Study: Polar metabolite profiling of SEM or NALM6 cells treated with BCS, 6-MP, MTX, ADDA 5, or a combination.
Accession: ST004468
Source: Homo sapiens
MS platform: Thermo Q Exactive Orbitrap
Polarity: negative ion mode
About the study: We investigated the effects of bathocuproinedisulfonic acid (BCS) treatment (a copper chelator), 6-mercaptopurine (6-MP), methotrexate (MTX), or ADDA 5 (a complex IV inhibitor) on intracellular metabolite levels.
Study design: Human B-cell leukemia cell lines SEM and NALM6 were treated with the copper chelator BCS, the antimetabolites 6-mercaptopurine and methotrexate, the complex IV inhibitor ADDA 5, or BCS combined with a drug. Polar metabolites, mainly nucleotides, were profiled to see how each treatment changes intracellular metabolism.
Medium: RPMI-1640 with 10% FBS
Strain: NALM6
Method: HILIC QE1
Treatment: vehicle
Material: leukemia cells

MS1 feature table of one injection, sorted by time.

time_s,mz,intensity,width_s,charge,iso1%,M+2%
179,231.975,4.6e5,6,-,-,-
179,153.989,4.2e5,11,-,-,-
179,274.003,3.9e5,6,-,-,-
181,151.051,4.6e6,21,-,-,-
181,151.964,4.0e6,16,-,-,-
181,113.960,3.0e6,14,-,-,-
181,854.883,2.4e6,11,1,40,-
181,430.928,2.1e6,5,1,22,-
181,260.923,1.9e6,18,-,-,-
181,168.966,1.8e6,18,-,-,-
181,199.948,1.7e6,14,-,-,-
181,255.063,1.6e6,7,-,-,-
181,302.967,1.5e6,11,-,-,-
181,151.994,1.2e6,16,-,-,-
181,140.989,1.2e6,10,-,-,-
181,172.954,1.1e6,13,-,-,-
181,139.964,1.0e6,13,-,-,-
181,231.955,1.0e6,10,-,-,-
181,216.933,9.7e5,14,-,-,-
181,143.958,9.0e5,8,-,-,-
181,414.920,9.0e5,4,-,-,-
181,198.977,8.9e5,8,-,-,-
181,105.022,8.9e5,11,-,-,-
181,198.986,8.7e5,21,-,-,-
181,291.009,7.7e5,8,-,-,-
181,100.953,5.2e5,13,-,-,-
181,152.047,5.1e5,6,-,-,-
181,153.959,4.9e5,11,-,-,-
181,107.014,4.8e5,8,-,-,-
181,296.024,4.4e5,6,-,-,-
181,281.249,4.0e5,5,-,-,-
182,291.957,4.7e6,13,-,-,-
182,383.966,1.8e6,4,-,-,-
182,384.944,9.5e5,5,-,-,-
182,308.960,6.6e5,8,-,-,-
182,150.986,5.7e6,14,-,-,-
182,153.007,5.6e6,16,-,-,-
182,155.976,5.4e6,14,-,-,-
182,200.956,5.2e6,13,-,-,-
182,135.986,4.5e6,14,-,-,-
182,822.911,4.2e6,8,1,40,31
182,138.968,3.1e6,13,-,-,-
182,261.959,2.9e6,13,-,-,-
182,141.955,2.7e6,16,-,-,-
182,287.998,2.3e6,5,1,6,-
182,164.018,2.2e6,11,-,-,-
182,123.986,2.2e6,13,-,-,-
182,340.014,1.9e6,5,-,-,-
182,116.964,1.4e6,14,-,-,-
182,175.025,1.3e6,29,-,-,-
182,183.078,1.3e6,16,-,-,-
182,137.978,1.2e6,13,-,-,-
182,80.980,8.2e5,11,-,-,-
182,79.019,8.0e5,10,-,-,-
182,155.963,7.5e5,11,-,-,-
182,154.070,7.3e5,10,-,-,-
182,87.009,7.1e5,155,-,-,-
182,370.036,6.9e5,5,-,-,-
182,167.958,6.6e5,13,-,-,-
182,348.996,6.5e5,3,-,-,-
182,202.952,6.2e5,11,-,-,-
182,361.996,5.5e5,10,-,-,-
182,263.955,5.4e5,7,-,-,-
182,141.019,5.1e5,6,-,-,-
182,522.855,3.9e5,8,-,-,-
182,240.997,3.9e5,6,-,-,-
184,258.978,1.0e6,6,-,-,-
185,490.954,2.0e6,9,-,-,-
185,673.917,5.7e5,16,-,-,-
185,394.761,3.9e5,8,-,-,-
185,213.992,2.3e6,10,-,-,-
185,172.023,1.3e6,10,-,-,-
185,187.948,9.8e5,14,-,-,-
185,367.007,9.7e5,6,-,-,-
185,183.000,8.3e5,6,-,-,-
185,261.975,7.7e5,5,-,-,-
185,364.992,7.6e5,6,-,-,-
185,133.041,7.6e5,11,-,-,-
185,351.012,7.4e5,4,-,-,-
185,335.947,6.7e5,9,-,-,-
185,275.014,6.0e5,19,-,-,-
185,140.971,6.0e5,13,-,-,-
187,382.948,6.6e6,8,1,14,-
187,321.985,3.8e6,10,1,18,-
187,277.962,1.7e6,10,-,-,-
187,233.972,1.3e6,4,-,-,-
187,262.989,7.8e5,8,-,-,-
187,380.985,7.3e5,6,-,-,-
187,230.995,6.1e5,6,-,-,-
187,295.964,5.9e5,8,-,-,-
187,230.962,5.8e5,18,-,-,-
187,492.951,5.4e5,5,-,-,-
187,340.963,4.9e5,6,-,-,-
187,291.983,4.6e5,11,-,-,-
187,257.870,4.5e5,4,-,-,-
187,295.972,4.4e5,10,-,-,-
187,337.981,4.4e5,10,-,-,-
187,343.967,4.0e5,6,-,-,-
187,139.989,7.2e6,8,-,-,-
187,205.987,7.1e6,8,-,-,-
187,154.981,6.5e6,6,-,-,-
187,111.994,6.0e6,14,-,-,-
187,231.990,5.6e6,6,-,-,-
187,185.969,5.0e6,14,-,-,-
187,200.018,4.8e6,6,-,-,-
187,140.982,4.4e6,10,-,-,-
187,217.987,3.5e6,6,-,-,-
187,199.010,3.4e6,8,-,-,-
187,261.966,3.1e6,8,1,9,-
187,230.947,3.1e6,14,-,-,-
187,151.981,2.9e6,14,-,-,-
187,216.979,2.8e6,8,-,-,-
187,255.063,2.1e6,5,-,-,-
187,95.014,2.0e6,16,-,-,-
187,167.005,1.9e6,10,-,-,-
187,340.014,1.5e6,6,-,-,-
187,204.979,1.4e6,6,-,-,-
187,185.987,1.1e6,11,-,-,-
187,201.002,9.4e5,8,-,-,-
187,232.964,8.5e5,5,-,-,-
187,257.955,7.8e5,6,-,-,-
187,224.998,4.9e5,3,-,-,-
187,231.051,4.6e5,6,-,-,-
189,91.727,1.1e6,6,-,-,-
189,197.003,5.7e5,10,-,-,-
189,262.018,4.8e5,5,-,-,-
190,395.015,8.8e5,6,-,-,-
190,345.002,4.2e5,10,-,-,-
193,492.933,3.3e6,3,-,-,-
193,307.001,1.0e6,10,-,-,-
193,321.965,4.2e5,6,-,-,-
193,244.008,3.9e5,5,-,-,-
193,259.967,1.7e6,3,-,-,-
193,229.999,5.1e5,3,-,-,-
193,263.991,4.6e5,6,-,-,-
193,243.985,3.9e5,6,-,-,-
195,167.989,6.5e6,11,-,-,-
195,138.002,5.3e6,13,-,-,-
195,261.975,3.8e6,4,-,-,-
195,154.981,3.3e6,11,-,-,-
195,351.012,1.9e6,8,-,-,-
195,226.010,1.9e6,6,-,-,-
195,364.991,1.8e6,7,-,-,-
195,380.986,1.7e6,3,-,-,-
195,220.974,1.5e6,6,-,-,-
195,257.939,1.3e6,3,-,-,-
195,176.984,1.2e6,6,-,-,-
195,291.949,1.2e6,3,-,-,-
195,286.972,1.2e6,8,-,-,-
195,283.265,9.9e5,3,-,-,-
195,242.005,8.3e5,4,-,-,-
195,279.939,7.8e5,6,-,-,-
195,258.020,7.6e5,4,-,-,-
196,247.968,1.3e6,10,-,-,-
196,394.756,9.0e5,5,-,-,-
196,261.949,6.3e5,8,-,-,-
196,333.043,6.2e5,15,-,-,-
197,258.000,7.3e6,4,-,-,-
197,181.992,6.8e6,13,-,-,-
197,215.995,5.2e6,10,-,-,-
197,153.007,5.1e6,11,-,-,-
197,275.973,4.9e6,7,-,-,-
197,121.041,4.6e6,11,-,-,-
197,812.921,4.2e6,6,-,-,-
197,290.980,3.8e6,10,-,-,-
197,260.969,3.3e6,7,-,-,-
197,246.985,3.0e6,6,-,-,-
197,395.000,3.0e6,5,-,-,-
197,277.996,2.9e6,11,-,-,-
197,257.960,2.8e6,5,-,-,-
197,138.968,2.8e6,10,-,-,-
197,197.978,2.4e6,5,-,-,-
197,258.008,2.3e6,8,-,-,-
197,257.952,2.2e6,5,-,-,-
197,255.063,1.9e6,8,-,-,-
197,232.986,1.9e6,7,-,-,-
197,367.006,1.7e6,4,-,-,-
197,189.979,1.7e6,5,-,-,-
197,151.964,1.6e6,6,-,-,-
197,394.924,1.4e6,9,-,-,-
197,274.001,1.2e6,5,-,-,-
197,230.995,1.2e6,5,-,-,-
197,148.994,1.1e6,6,-,-,-
197,260.003,1.0e6,3,-,-,-
197,305.979,1.0e6,6,-,-,-
197,310.977,8.2e5,10,-,-,-
198,277.944,2.9e6,8,-,-,-
198,257.871,2.7e6,8,-,-,-
198,379.007,2.2e6,6,-,-,-
198,422.997,1.8e6,6,-,-,-
198,199.983,7.3e6,13,-,-,-
198,135.986,7.0e6,11,-,-,-
198,186.957,6.2e6,11,-,-,-
198,151.981,5.8e6,11,-,-,-
198,185.965,5.4e6,11,-,-,-
198,175.010,5.1e6,10,-,-,-
198,177.979,4.8e6,8,-,-,-
198,162.002,4.6e6,10,-,-,-
198,394.931,4.5e6,14,-,-,-
198,200.956,3.2e6,11,-,-,-
198,208.974,2.9e6,10,-,-,-
198,141.955,2.6e6,11,-,-,-
198,95.014,2.6e6,11,-,-,-
198,233.977,2.6e6,11,-,-,-
198,218.990,2.5e6,8,-,-,-
198,275.987,2.5e6,10,-,-,-
198,98.743,2.5e6,10,-,-,-
198,257.955,2.2e6,6,-,-,-
198,109.983,2.0e6,6,-,-,-
198,241.974,1.7e6,6,-,-,-
198,257.943,1.6e6,5,-,-,-
198,80.965,1.1e6,6,-,-,-
198,259.921,1.1e6,4,-,-,-
200,123.999,7.2e6,13,-,-,-
200,171.015,6.2e6,10,-,-,-
200,228.979,5.8e6,7,-,-,-
200,228.997,4.4e6,7,-,-,-
200,126.986,3.5e6,11,-,-,-
200,236.969,3.3e6,7,-,-,-
200,398.956,3.3e6,10,-,-,-
200,234.970,3.2e6,8,-,-,-
200,247.978,3.0e6,4,-,-,-
200,278.984,2.9e6,5,-,-,-
200,225.997,2.9e6,3,-,-,-
200,144.959,2.5e6,11,-,-,-
200,335.017,2.2e6,7,-,-,-
200,228.008,2.1e6,7,-,-,-
200,352.981,2.1e6,8,-,-,-
200,395.008,2.1e6,4,-,-,-
200,243.985,1.7e6,4,-,-,-
200,178.987,1.6e6,10,-,-,-
200,353.975,1.6e6,6,-,-,-
200,263.972,1.4e6,4,-,-,-
200,293.953,1.3e6,10,-,-,-
200,237.977,1.3e6,4,-,-,-
200,380.987,1.3e6,3,-,-,-
201,625.950,5.4e6,7,1,41,-
201,259.971,4.2e6,11,-,-,-
201,243.991,1.7e6,5,-,-,-
203,301.011,6.0e6,4,-,-,-
203,277.975,5.3e6,4,-,-,-
203,366.969,3.6e6,3,-,-,-
203,520.965,2.9e6,6,-,-,-
203,256.975,2.4e6,3,-,-,-
203,226.009,2.2e6,3,-,-,-
203,135.030,2.1e6,14,-,-,-
203,321.965,1.8e6,3,-,-,-
203,322.980,1.7e6,20,-,-,-
203,229.016,1.5e6,3,-,-,-
203,259.963,1.4e6,3,-,-,-
203,244.008,1.3e6,5,-,-,-
203,99.009,1.1e6,6,-,-,-
203,220.973,1.1e6,3,-,-,-
203,255.234,9.5e5,5,-,-,-
203,367.006,9.2e5,3,-,-,-
203,383.953,9.1e5,3,-,-,-
203,291.950,8.2e5,3,-,-,-
203,246.970,7.7e5,3,-,-,-
203,303.007,6.1e5,3,-,-,-
205,137.036,6.4e5,6,-,-,-
208,115.004,4.9e6,8,-,-,-
208,147.030,1.5e6,10,-,-,-
208,85.004,1.2e6,10,-,-,-
209,381.971,7.0e6,5,-,-,-
209,261.974,6.5e6,2,-,-,-
209,277.944,3.4e6,3,-,-,-
209,366.970,2.4e6,12,-,-,-
209,232.986,1.8e6,6,-,-,-
209,237.977,1.1e6,3,-,-,-
212,458.909,3.2e6,13,-,-,-
212,520.964,2.3e6,8,-,-,-
213,274.985,4.6e6,5,-,-,-
213,164.989,4.5e6,11,-,-,-
213,206.990,4.3e6,11,-,-,-
213,134.007,4.1e6,11,-,-,-
213,123.986,4.0e6,11,-,-,-
213,153.007,3.7e6,11,-,-,-
213,290.980,3.3e6,6,-,-,-
213,243.985,3.0e6,13,-,-,-
213,126.986,2.9e6,11,-,-,-
213,258.999,2.8e6,5,-,-,-
213,174.002,2.8e6,11,-,-,-
213,123.057,2.4e6,10,-,-,-
213,257.938,2.2e6,12,-,-,-
213,353.975,2.1e6,8,-,-,-
214,135.986,7.0e6,13,-,-,-
214,114.968,6.5e6,11,-,-,-
214,170.958,6.2e6,11,-,-,-
214,171.015,5.7e6,11,-,-,-
214,197.977,4.3e6,10,-,-,-
214,207.983,3.6e6,11,-,-,-
214,232.993,3.5e6,6,-,-,-
214,257.956,3.5e6,5,-,-,-
214,307.004,3.4e6,6,-,-,-
214,201.021,3.4e6,11,-,-,-
214,382.948,3.3e6,12,-,-,-
214,168.046,2.6e6,10,-,-,-
214,218.990,2.3e6,10,-,-,-
214,156.959,2.3e6,11,-,-,-
214,274.001,2.1e6,6,-,-,-
214,154.996,2.1e6,6,-,-,-
214,364.991,1.9e6,9,-,-,-
214,394.916,1.9e6,8,-,-,-
214,221.982,1.3e6,4,-,-,-
216,170.010,7.3e6,11,-,-,-
216,395.000,7.0e6,8,-,-,-
216,398.967,5.6e6,3,-,-,-
216,98.743,4.1e6,10,-,-,-
216,153.992,4.0e6,6,-,-,-
216,429.936,3.3e6,6,-,-,-
216,394.924,3.0e6,6,-,-,-
216,138.969,2.4e6,6,-,-,-
216,92.998,2.3e6,8,-,-,-
216,94.996,2.3e6,11,-,-,-
216,167.989,2.1e6,10,-,-,-
216,340.954,2.0e6,5,-,-,-
216,184.023,1.9e6,6,-,-,-
216,243.990,1.3e6,8,-,-,-
217,175.010,5.8e6,13,-,-,-
217,124.987,2.5e6,10,-,-,-
219,136.004,6.5e6,13,-,-,-
219,153.993,4.9e6,10,-,-,-
219,258.004,4.8e6,5,-,-,-
219,214.987,4.3e6,13,-,-,-
219,139.985,3.6e6,11,-,-,-
219,198.002,3.2e6,13,-,-,-
219,220.974,3.1e6,4,-,-,-
219,205.974,3.0e6,6,-,-,-
219,233.977,3.0e6,11,-,-,-
219,173.007,2.6e6,13,-,-,-
219,200.013,2.3e6,11,-,-,-
219,229.016,2.2e6,5,-,-,-
220,365.975,5.2e6,4,-,-,-
220,321.985,4.1e6,7,-,-,-
220,234.985,4.0e6,7,-,-,-
220,225.997,3.4e6,11,-,-,-
220,236.969,2.6e6,3,-,-,-
220,111.991,2.4e6,6,-,-,-
220,335.017,2.3e6,11,-,-,-
220,111.986,1.8e6,8,-,-,-
222,416.947,2.0e6,14,-,-,-
224,307.004,4.1e6,8,-,-,-
224,91.727,3.1e6,24,-,-,-
224,258.008,2.8e6,12,-,-,-
224,241.975,2.3e6,8,-,-,-
225,257.960,4.5e6,11,-,-,-
225,120.999,3.6e6,25,-,-,-
225,261.990,2.6e6,6,-,-,-
225,395.179,1.9e6,6,-,-,-
225,302.015,1.6e6,10,-,-,-
227,181.992,6.4e6,25,-,-,-
227,164.989,5.6e6,21,-,-,-
227,232.993,4.8e6,11,-,-,-
227,235.978,4.0e6,5,-,-,-
227,170.010,3.1e6,6,-,-,-
227,200.013,2.8e6,8,-,-,-
227,258.090,2.5e6,14,-,-,-
227,303.966,2.3e6,5,-,-,-
227,382.948,2.1e6,12,-,-,-
227,286.972,2.0e6,8,-,-,-
227,319.970,1.9e6,6,-,-,-
227,305.979,1.8e6,6,-,-,-
227,258.016,1.7e6,5,-,-,-
228,258.999,3.0e6,5,-,-,-
228,394.931,6.3e6,3,-,-,-
228,245.972,5.5e6,5,-,-,-
228,123.986,4.9e6,19,-,-,-
228,134.007,4.8e6,21,-,-,-
228,236.969,4.1e6,5,-,-,-
228,192.979,3.2e6,6,-,-,-
228,289.954,2.3e6,6,-,-,-
228,366.970,2.1e6,8,-,-,-
228,94.996,1.9e6,6,-,-,-
230,260.969,4.1e6,29,-,-,-
230,261.669,2.0e6,6,-,-,-
230,188.984,5.2e6,25,-,-,-
230,153.992,5.0e6,19,-,-,-
230,258.012,3.8e6,5,-,-,-
230,263.972,3.4e6,6,-,-,-
230,394.916,2.7e6,14,-,-,-
230,154.981,2.4e6,11,-,-,-
230,395.022,1.9e6,8,-,-,-
230,291.957,1.9e6,5,-,-,-
230,429.936,1.7e6,8,-,-,-
230,257.950,1.3e6,6,-,-,-
232,138.002,5.4e6,24,-,-,-
232,232.986,3.4e6,6,-,-,-
232,139.023,2.8e6,19,-,-,-
232,151.994,2.0e6,16,-,-,-
232,230.995,1.5e6,8,-,-,-
233,398.968,5.6e6,8,-,-,-
233,153.993,5.5e6,6,-,-,-
233,410.960,4.9e6,3,-,-,-
233,87.996,4.7e6,13,-,-,-
233,226.009,3.4e6,19,-,-,-
233,178.987,2.6e6,14,-,-,-
233,365.975,2.3e6,5,-,-,-
233,259.963,2.0e6,11,-,-,-
233,272.003,1.7e6,6,-,-,-
234,398.957,4.8e6,10,-,-,-
